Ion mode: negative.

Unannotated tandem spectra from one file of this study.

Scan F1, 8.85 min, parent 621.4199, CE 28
{"MZ": [61.9875,136.0760,261.1607,262.1646,305.1507,557.4211,558.4252,621.4205],
 "int": [20,56,100,16,31,39,14,94]}

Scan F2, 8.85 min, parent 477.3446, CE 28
{"MZ": [61.9874,134.0226,135.0303,281.2486,385.2973,386.3008,477.3452],
 "int": [17,6,79,6,36,8,100]}

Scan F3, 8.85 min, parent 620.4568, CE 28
{"MZ": [61.9874,510.4529,574.4513,575.4543],
 "int": [21,26,100,35]}

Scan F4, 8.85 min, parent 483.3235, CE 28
{"MZ": [74.0238,116.0498,203.0821,310.2754,354.2647,483.3228],
 "int": [32,8,53,10,19,100]}

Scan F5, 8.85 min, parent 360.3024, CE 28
{"MZ": [137.0586,360.3021],
 "int": [4,100]}

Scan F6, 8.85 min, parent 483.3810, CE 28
{"MZ": [61.9874,281.2476,437.3781,438.3766,439.3538],
 "int": [69,38,100,55,43]}

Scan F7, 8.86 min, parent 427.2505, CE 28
{"MZ": [339.2690,340.2724,383.2586,384.2613,427.2488],
 "int": [81,18,34,12,100]}

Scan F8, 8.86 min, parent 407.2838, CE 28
{"MZ": [79.9386,95.9336],
 "int": [100,30]}

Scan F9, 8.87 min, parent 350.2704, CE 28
{"MZ": [88.0394,318.2441,320.2594,350.2702],
 "int": [100,7,21,99]}

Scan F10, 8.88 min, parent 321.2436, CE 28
{"MZ": [321.2429],
 "int": [100]}

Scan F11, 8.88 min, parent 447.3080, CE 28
{"MZ": [61.9874,86.0237,225.0072],
 "int": [100,39,29]}

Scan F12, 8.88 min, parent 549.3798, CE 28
{"MZ": [61.9874],
 "int": [100]}
